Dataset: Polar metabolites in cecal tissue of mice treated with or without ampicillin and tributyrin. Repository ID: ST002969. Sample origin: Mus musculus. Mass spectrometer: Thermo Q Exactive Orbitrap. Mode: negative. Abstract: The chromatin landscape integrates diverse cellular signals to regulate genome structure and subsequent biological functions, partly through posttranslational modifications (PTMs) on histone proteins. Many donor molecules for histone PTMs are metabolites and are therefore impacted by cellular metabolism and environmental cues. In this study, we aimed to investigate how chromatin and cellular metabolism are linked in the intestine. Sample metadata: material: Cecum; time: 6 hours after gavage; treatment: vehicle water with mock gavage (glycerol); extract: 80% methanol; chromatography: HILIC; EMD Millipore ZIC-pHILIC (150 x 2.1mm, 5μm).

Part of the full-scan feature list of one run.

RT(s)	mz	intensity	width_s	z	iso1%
869	122.025	1.9e5	19	-	-
869	115.040	1.2e5	463	-	-
869	73.022	1.0e5	6	-	-
869	161.009	9.7e4	40	-	-
871	78.959	5.2e4	25	-	-
871	121.052	5.1e4	21	-	-
873	159.066	9.3e4	17	-	-
873	138.988	5.9e4	9	-	-
873	787.117	1.5e5	11	1	31
875	180.067	1.1e5	15	-	-
875	116.035	1.0e5	282	-	-
875	224.056	9.0e4	15	-	-
875	730.090	5.3e4	13	1	26
875	451.087	5.3e4	11	1	15
877	108.042	8.5e4	8	-	-
877	179.997	6.9e4	28	-	-
877	187.061	4.9e4	21	-	-
877	471.070	2.8e5	15	1	14
877	556.165	8.0e4	11	1	20
879	105.019	1.4e5	25	-	-
879	462.092	5.5e5	15	1	16
879	583.094	8.4e4	17	1	17
880	106.041	3.7e5	6	-	-
880	240.045	1.5e5	17	-	-
880	235.022	1.0e5	13	-	-
881	536.067	2.4e5	13	1	19
881	503.119	1.6e5	19	1	20
881	556.093	1.4e5	13	1	21
881	546.068	9.6e4	15	1	25
881	688.099	6.7e4	13	1	25
881	549.167	5.5e4	22	1	20
882	243.018	7.1e4	24	-	-
882	72.009	5.7e4	32	-	-
882	170.997	5.5e4	40	-	-
882	569.098	1.1e5	15	1	19
882	753.086	8.0e4	17	1	32
882	542.113	4.9e4	13	-	-
882	566.049	4.8e4	17	-	-
884	78.959	2.2e5	17	-	-
884	215.991	2.0e5	18	-	-
884	73.022	1.1e5	5	-	-
884	372.052	9.9e4	17	-	-
884	382.550	8.6e4	15	-	-
884	390.081	8.4e4	15	-	-
884	78.958	6.7e4	15	-	-
884	173.045	5.4e4	30	-	-
884	766.108	4.5e5	18	1	27
884	521.080	8.6e4	15	-	-
884	688.172	7.6e4	18	-	-
884	521.151	6.3e4	15	-	-
886	196.028	1.0e5	15	-	-
886	238.072	6.6e4	15	-	-
886	701.105	1.1e5	15	1	31
886	450.029	6.4e4	18	1	13
888	59.014	2.6e5	9	-	-
888	189.004	1.9e5	18	-	-
888	108.042	1.7e5	7	-	-
888	105.039	5.7e4	20	-	-
888	285.022	5.0e4	17	-	-
888	596.118	7.9e4	15	1	32
888	731.075	6.2e4	17	1	26
888	838.134	5.5e4	13	1	30
889	126.031	2.2e5	287	-	-
889	146.046	1.6e5	7	-	-
889	365.036	7.6e4	17	-	-
890	530.074	2.0e5	15	1	20
890	715.101	1.3e5	18	1	27
890	529.078	5.1e4	13	-	-
891	249.055	3.3e5	15	1	10
891	107.036	2.1e5	9	-	-
891	92.026	6.1e4	7	-	-
891	136.052	5.2e4	11	-	-
892	544.070	6.3e4	11	-	-
893	367.052	3.9e5	22	-	-
893	71.014	3.8e5	66	-	-
893	111.009	3.7e5	10	-	-
893	142.999	3.6e5	21	1	9
893	375.037	3.4e5	17	1	14
893	219.015	3.4e5	55	1	9
893	351.057	3.2e5	15	1	14
893	112.988	2.3e5	19	-	-
893	190.036	2.0e5	21	-	-
893	385.062	1.9e5	21	-	-
893	379.069	1.4e5	15	-	-
893	113.024	1.0e5	30	-	-
893	374.041	8.7e4	21	-	-
893	393.048	8.2e4	21	-	-
893	174.949	6.1e4	13	-	-
894	521.133	9.9e4	11	-	-
895	201.021	5.3e5	15	1	7
895	73.022	2.3e5	9	-	-
895	200.025	1.4e5	15	-	-
895	102.020	1.2e5	22	-	-
895	202.072	5.6e4	13	-	-
895	203.067	5.6e4	17	-	-
895	371.083	4.8e4	17	-	-
895	675.123	1.9e5	10	1	22
895	691.096	6.3e4	11	1	29
895	661.126	4.9e4	11	-	-
897	278.998	1.9e5	17	-	-
897	175.099	5.0e4	13	-	-
897	278.002	4.8e4	17	-	-
897	463.017	1.0e5	13	1	18
897	462.020	5.5e4	13	-	-
899	73.022	2.0e5	8	-	-
899	272.089	1.5e5	17	-	-
899	288.066	9.8e4	19	-	-
899	200.056	5.6e4	23	-	-
899	635.144	2.7e5	13	1	23
899	490.095	2.5e5	11	1	17
899	481.101	5.7e4	15	-	-
901	307.114	7.5e4	17	-	-
901	125.001	7.0e4	21	-	-
901	651.117	1.0e5	13	1	26
901	836.207	5.9e4	13	1	34
901	489.099	5.8e4	13	-	-
901	447.076	5.6e4	17	1	16
903	421.079	2.1e5	17	1	15
903	324.093	1.5e5	17	-	-
903	274.105	7.9e4	19	-	-
903	328.058	6.7e4	15	-	-
903	796.227	2.5e5	13	1	31
903	525.053	5.9e4	17	1	19
903	665.175	5.5e4	13	1	22
905	191.056	7.6e4	15	-	-
905	420.083	5.6e4	13	-	-
907	128.010	4.2e5	38	-	-
907	489.143	1.3e5	15	1	19
907	498.104	7.7e4	17	1	23
908	122.985	7.2e4	15	-	-
909	506.089	4.8e4	23	1	17
910	105.019	9.0e4	19	-	-
910	320.044	8.5e4	19	-	-
910	338.073	6.9e4	13	-	-
910	125.900	5.0e4	8	-	-
912	218.067	2.1e5	15	-	-
912	278.088	1.8e5	17	-	-
912	132.057	4.8e4	13	-	-
914	286.060	3.2e5	17	1	11
914	112.986	2.4e5	6	-	-
914	329.112	1.1e5	13	-	-
915	659.232	5.9e4	13	1	23
916	152.002	6.9e4	11	-	-
916	276.018	6.3e4	19	-	-
916	214.033	6.2e4	25	-	-
916	258.038	5.2e4	10	-	-
916	294.993	4.9e4	44	-	-
916	100.041	4.8e4	19	-	-
918	152.060	5.3e5	15	-	-
918	147.043	4.2e5	15	-	-
918	73.022	3.4e5	23	-	-
918	131.035	3.0e5	17	-	-
918	236.023	2.5e5	15	-	-
918	231.062	2.0e5	9	-	-
918	247.093	1.8e5	11	-	-
918	73.029	1.6e5	27	-	-
918	304.115	1.4e5	17	-	-
918	145.051	1.2e5	19	-	-
918	334.126	1.1e5	13	-	-
918	232.083	7.3e4	17	-	-
918	168.028	6.9e4	23	-	-
918	196.000	5.7e4	36	-	-
918	99.045	5.3e4	15	-	-
920	106.041	5.1e5	8	-	-
920	170.046	2.7e5	13	-	-
920	107.036	2.2e5	6	-	-
920	105.019	1.4e5	9	-	-
920	74.025	9.7e4	34	-	-
920	144.067	8.4e4	19	-	-
920	127.999	6.1e4	46	-	-
920	145.817	5.7e4	11	-	-
920	257.067	5.4e4	27	-	-
920	151.040	5.1e4	80	-	-
920	117.056	4.9e4	114	-	-
920	226.039	4.8e4	17	-	-
922	73.022	2.2e5	10	-	-
922	177.040	1.2e5	21	-	-
922	331.055	1.0e5	17	-	-
924	315.081	3.1e5	17	1	15
924	261.073	1.6e5	13	-	-
924	243.062	1.1e5	13	-	-
924	378.072	1.0e5	21	-	-
924	204.051	8.8e4	19	-	-
924	334.095	7.7e4	11	-	-
924	130.999	6.4e4	38	-	-
924	185.007	6.3e4	17	-	-
924	216.051	5.8e4	23	-	-
924	248.077	4.7e4	29	-	-
924	513.071	9.1e4	19	1	20
924	448.113	6.2e4	29	-	-
926	105.019	1.9e5	35	-	-
926	283.030	1.1e5	19	-	-
926	217.035	6.2e4	15	-	-
926	309.063	6.2e4	54	-	-
926	181.014	5.8e4	21	-	-
926	95.025	4.8e4	102	-	-
926	529.085	5.2e4	21	1	21
928	379.069	4.1e5	21	1	19
928	425.111	3.6e5	17	1	16
928	267.072	2.3e5	15	1	12
